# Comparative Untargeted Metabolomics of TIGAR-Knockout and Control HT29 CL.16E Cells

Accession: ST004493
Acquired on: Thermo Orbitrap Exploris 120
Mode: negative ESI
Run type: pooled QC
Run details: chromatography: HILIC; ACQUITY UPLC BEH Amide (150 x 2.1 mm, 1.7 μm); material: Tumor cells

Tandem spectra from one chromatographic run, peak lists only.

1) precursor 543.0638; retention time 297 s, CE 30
#mass/charge|Int.
202.079|100
203.086|50
346.054|15
426.019|11
78.959|7
328.046|5
158.926|5
134.047|5
201.073|5
408.009|4

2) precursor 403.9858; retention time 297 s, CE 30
#mass/charge|Int.
202.079|100
203.086|47
78.959|21
134.048|9
174.946|8
201.070|5

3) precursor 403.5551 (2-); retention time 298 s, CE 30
#mass/charge|Int.
202.079|100
134.047|57
203.086|54
174.947|26
461.054|17
211.002|14
158.926|13
408.012|13
339.079|13
381.090|13
96.970|12
357.091|11
686.142|9
346.056|9
399.101|9
272.958|9
728.154|7
419.046|6

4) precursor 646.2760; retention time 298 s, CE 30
#mass/charge|Int.
202.079|100
203.086|50
201.070|7

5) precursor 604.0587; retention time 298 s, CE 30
#mass/charge|Int.
202.079|100
203.087|53
384.982|8
201.071|6
158.925|6
272.958|5

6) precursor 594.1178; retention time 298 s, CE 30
#mass/charge|Int.
202.079|100
203.086|51
224.068|13
272.087|8
334.070|6
201.071|6
332.058|6
143.047|6

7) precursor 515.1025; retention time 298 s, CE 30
#mass/charge|Int.
202.079|100
203.086|57
224.069|22
180.078|8
201.073|7
202.102|6
149.036|5

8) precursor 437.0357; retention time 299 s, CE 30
#mass/charge|Int.
202.079|100
203.086|44
215.947|18
78.959|9
282.038|8
197.095|6
201.071|4
223.011|4
126.057|4

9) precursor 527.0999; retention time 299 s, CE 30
#mass/charge|Int.
202.079|100
203.086|47
326.044|10
201.072|5
202.102|5
236.065|4
328.057|4

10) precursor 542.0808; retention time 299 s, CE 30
#mass/charge|Int.
202.079|100
203.085|50
346.055|46
78.959|29
426.020|25
158.925|19
408.009|17
134.047|14
347.058|13
328.045|9
96.969|8
427.026|7
177.991|7
229.964|6
201.071|5
272.958|4
497.060|4

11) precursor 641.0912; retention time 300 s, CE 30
#mass/charge|Int.
202.079|100
203.087|51
201.072|8
94.997|7
173.026|5

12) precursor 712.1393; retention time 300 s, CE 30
#mass/charge|Int.
202.079|100
203.087|50
408.012|10
445.041|9
78.959|7
346.058|7
347.061|5
201.072|5
712.143|5

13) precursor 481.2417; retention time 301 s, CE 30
#mass/charge|Int.
202.079|100
203.087|51
201.071|7
288.996|4

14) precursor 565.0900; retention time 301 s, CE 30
#mass/charge|Int.
202.079|100
203.087|53
253.046|9
227.067|7
202.055|7
225.053|5
63.964|4

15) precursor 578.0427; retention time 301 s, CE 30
#mass/charge|Int.
202.079|100
241.012|51
203.086|43
338.987|31
96.969|6
241.043|5
201.071|5

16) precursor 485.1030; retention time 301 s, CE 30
#mass/charge|Int.
202.079|100
150.023|68
203.086|48
306.077|18
272.090|10
143.047|10
201.072|7
160.008|5
485.106|5
128.035|5
78.959|4

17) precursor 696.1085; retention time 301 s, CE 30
#mass/charge|Int.
202.079|100
203.086|53
408.011|12
696.104|11
272.957|7
429.009|5
201.072|5
96.970|5
78.959|5

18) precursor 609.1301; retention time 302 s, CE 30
#mass/charge|Int.
202.079|100
203.086|58
304.059|9
226.084|7
128.035|7
146.047|5
347.000|4

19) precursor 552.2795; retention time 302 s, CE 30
#mass/charge|Int.
202.079|100
203.086|54
146.046|30
201.070|10
212.105|5
242.280|4

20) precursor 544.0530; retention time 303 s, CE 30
#mass/charge|Int.
202.079|100
203.086|50
146.046|31
359.044|17
202.102|6
128.035|6
78.959|4
294.070|4

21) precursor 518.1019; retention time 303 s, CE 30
#mass/charge|Int.
202.079|100
203.086|54
328.059|11
224.069|11
202.102|6
180.078|6
201.071|5

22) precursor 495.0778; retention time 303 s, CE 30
#mass/charge|Int.
202.079|100
203.086|49
326.045|7
308.034|7
146.046|6
202.102|6
201.072|5

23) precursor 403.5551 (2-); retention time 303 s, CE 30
#mass/charge|Int.
202.079|100
96.961|57
134.047|52
174.947|44
203.086|44
361.001|33
110.985|22
158.925|19
132.906|18
272.957|15
146.046|15
461.053|15
259.977|15
408.011|14
211.002|14
381.090|13
128.036|11
96.970|11

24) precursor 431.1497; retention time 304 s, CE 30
#mass/charge|Int.
202.079|100
203.087|47
249.126|8
78.959|7
202.102|6
119.017|6
165.068|5
292.132|5
267.136|4
126.056|4
153.068|4

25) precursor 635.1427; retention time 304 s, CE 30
#mass/charge|Int.
328.058|100
202.079|17
329.061|8
294.071|8
203.087|7

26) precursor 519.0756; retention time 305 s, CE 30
#mass/charge|Int.
202.079|100
203.086|49
328.058|25
224.068|8
201.070|5
180.078|4

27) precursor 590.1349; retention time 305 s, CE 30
#mass/charge|Int.
202.079|100
203.086|55
202.102|7
201.071|5
224.068|5
143.046|4

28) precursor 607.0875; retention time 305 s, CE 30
#mass/charge|Int.
202.079|100
224.068|58
203.086|53
326.044|36
328.058|36
236.066|21
180.078|15
258.057|14
348.025|11
316.054|11
149.036|8
113.036|6
294.071|5
327.048|4
219.037|4

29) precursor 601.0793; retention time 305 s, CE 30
#mass/charge|Int.
202.079|100
342.016|69
203.087|58
344.031|48
252.039|37
310.043|30
235.015|6
269.001|6
343.019|6
146.045|5
266.055|5
183.019|4
224.069|4
128.036|4

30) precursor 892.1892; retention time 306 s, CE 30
#mass/charge|Int.
326.043|100
328.058|78
585.104|64
202.079|31
294.070|28
203.086|15
360.030|13
586.106|11
276.060|9
236.065|9
327.045|9
224.067|6
312.010|6
329.062|5

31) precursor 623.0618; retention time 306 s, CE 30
#mass/charge|Int.
202.079|100
203.086|46
326.044|27
224.069|23
328.058|23
236.066|13
146.046|6
294.069|6
201.072|5
180.078|4
258.056|4

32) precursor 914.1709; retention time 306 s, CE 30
#mass/charge|Int.
202.079|100
203.086|57
607.081|17
224.069|15
326.045|15
328.058|11
258.056|10
348.027|7
201.071|5
648.185|4
256.040|4

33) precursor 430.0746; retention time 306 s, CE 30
#mass/charge|Int.
138.980|100
202.079|88
78.959|59
203.087|45
165.067|10
310.142|9
153.067|8
292.131|7
110.985|7
119.017|6
201.070|5
96.960|5
202.102|5

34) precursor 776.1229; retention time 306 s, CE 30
#mass/charge|Int.
202.079|100
203.086|51
326.044|12
224.069|11
246.050|9
607.088|8
328.059|7
201.071|7
258.055|6
202.102|6
563.109|6
348.025|6
316.053|5
113.961|4

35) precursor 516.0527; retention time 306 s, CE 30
#mass/charge|Int.
202.079|100
203.086|62
224.068|43
180.078|17
346.054|13
78.959|11
158.925|9
258.056|8
149.036|7
426.023|6
105.997|5
408.008|5
201.070|4
163.924|4

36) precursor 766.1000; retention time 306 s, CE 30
#mass/charge|Int.
202.079|100
203.086|45
201.071|7
202.102|6
313.978|5

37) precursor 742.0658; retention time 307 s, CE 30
#mass/charge|Int.
202.079|100
203.086|52
224.068|18
326.044|17
328.058|14
146.047|9
294.071|7
258.057|6
78.960|6
359.046|6
236.068|6
128.036|5
241.014|5
329.066|5
316.047|4
280.036|4
607.085|4
350.038|4

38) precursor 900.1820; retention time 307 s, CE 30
#mass/charge|Int.
202.079|100
203.086|57
336.050|29
179.047|8
202.102|7
201.073|6
210.089|6
254.078|5

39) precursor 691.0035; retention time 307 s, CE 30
#mass/charge|Int.
202.079|100
203.086|44
201.071|6

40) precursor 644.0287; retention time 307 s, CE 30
#mass/charge|Int.
417.970|100
202.079|71
459.980|48
339.198|47
300.049|40
203.086|35
78.959|27
282.038|26
601.024|23
232.902|23
510.990|20
393.070|17
316.923|17
256.902|17
214.891|16
644.022|14
96.969|14
411.080|7

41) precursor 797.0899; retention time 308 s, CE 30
#mass/charge|Int.
202.079|100
203.086|52
262.911|20
401.997|13
322.932|12
607.039|10
238.911|8
202.102|8
363.960|7
355.937|6
201.071|6
303.939|5
650.036|5
628.060|5

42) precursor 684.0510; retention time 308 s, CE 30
#mass/charge|Int.
444.950|100
382.995|44
282.038|40
378.026|24
78.959|21
202.079|12
526.108|10
445.952|10
648.030|7
630.019|7
203.086|6
384.985|6
383.996|6
323.028|5
111.020|5
462.961|5
300.050|5
332.923|5

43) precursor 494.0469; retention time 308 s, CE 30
#mass/charge|Int.
282.038|100
272.957|89
78.959|78
158.925|75
202.079|68
203.086|34
380.015|32
176.936|28
96.970|25
300.049|21
362.004|16
174.980|15
494.045|13
260.956|10
290.967|7
283.042|6
246.018|5
343.996|4

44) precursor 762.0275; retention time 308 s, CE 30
#mass/charge|Int.
504.918|100
444.951|79
442.962|61
522.928|61
282.039|60
202.079|46
606.075|39
384.984|37
323.029|33
300.050|33
382.996|25
203.086|24
526.107|23
402.996|17
648.033|17
456.004|16
630.020|15
505.919|15

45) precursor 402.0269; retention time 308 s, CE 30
#mass/charge|Int.
96.960|100
202.079|35
203.086|18

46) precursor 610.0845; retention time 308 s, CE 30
#mass/charge|Int.
202.079|100
386.989|59
78.959|57
387.992|47
203.086|45
158.926|42
274.962|37
385.988|34
272.958|33
284.044|28
384.984|26
282.038|26
176.936|22
283.042|22
96.970|22
273.960|19
364.010|18
285.046|17

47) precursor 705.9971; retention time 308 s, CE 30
#mass/charge|Int.
242.856|100
196.895|68
402.994|42
468.914|38
202.079|23
158.926|20
422.954|19
111.020|17
244.871|15
484.910|14
384.984|14
356.887|14
180.900|13
324.861|13
285.874|12
337.881|12
354.871|12
203.086|11

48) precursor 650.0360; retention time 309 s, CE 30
#mass/charge|Int.
202.079|100
203.086|48
262.910|37
238.911|12
401.996|10
322.931|8
355.932|7

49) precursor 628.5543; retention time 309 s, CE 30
#mass/charge|Int.
401.996|100
444.007|45
424.975|36
198.918|31
240.928|31
202.079|22
312.949|21
585.050|21
495.018|19
282.038|18
300.949|16
216.928|16
78.959|15
203.087|12
381.969|12
300.048|11
403.000|8
383.985|8

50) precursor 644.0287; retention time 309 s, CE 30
#mass/charge|Int.
202.079|100
417.971|87
203.086|55
300.049|43
459.980|36
339.200|32
78.959|31
282.039|30
232.903|24
393.070|22
316.924|21
214.891|21
418.971|20
256.902|18
96.969|16
510.990|16
601.027|12
419.972|10

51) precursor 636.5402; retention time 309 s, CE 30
#mass/charge|Int.
202.079|100
203.086|47
401.997|43
417.970|40
628.056|29
78.959|27
300.049|26
282.039|21
459.982|21
601.028|19
444.006|17
240.929|15
424.978|15
198.918|15
585.047|14
96.969|13
393.071|12
495.019|10

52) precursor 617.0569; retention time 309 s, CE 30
#mass/charge|Int.
202.079|100
203.086|42
78.959|7
424.958|7
384.987|7
111.020|6
442.975|4
443.993|4
282.039|4

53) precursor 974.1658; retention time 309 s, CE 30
#mass/charge|Int.
202.079|100
203.086|57
201.072|7

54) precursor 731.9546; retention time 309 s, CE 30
#mass/charge|Int.
202.079|100
203.086|54
510.870|6
202.101|6
201.072|5

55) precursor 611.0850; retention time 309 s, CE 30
#mass/charge|Int.
202.079|100
203.086|54
386.989|10
306.080|8
274.961|8
78.959|7
387.995|7
158.926|7
284.044|6
96.970|5
201.071|5
272.091|5
202.055|5
160.931|4
143.046|4

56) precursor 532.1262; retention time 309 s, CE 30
#mass/charge|Int.
202.079|100
203.086|52
224.068|19
241.094|8
201.072|7
180.078|6

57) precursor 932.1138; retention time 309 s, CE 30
#mass/charge|Int.
202.079|100
203.086|62
606.073|45
384.984|33
282.039|13
272.958|11
362.005|10
402.997|10
201.072|7
628.055|7
323.027|5
607.079|5
385.986|4

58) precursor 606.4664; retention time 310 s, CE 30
#mass/charge|Int.
384.984|100
272.957|55
282.039|46
78.959|32
202.079|32
402.994|31
362.004|28
158.925|24
323.029|20
176.936|16
203.086|15
96.970|14
305.017|13
300.049|12
260.957|11
385.986|10
111.020|7
264.027|5

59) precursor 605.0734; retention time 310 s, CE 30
#mass/charge|Int.
384.984|100
272.957|53
282.038|46
402.995|33
202.079|32
78.959|30
362.004|26
158.926|24
323.029|23
203.086|17
176.936|15
96.970|14
305.018|12
300.050|11
260.957|11
111.020|7
264.028|5
343.994|5

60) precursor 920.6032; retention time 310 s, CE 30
#mass/charge|Int.
202.079|100
203.086|51
606.073|11
504.934|10
384.985|8
486.923|7
282.040|6
202.101|5
163.154|4
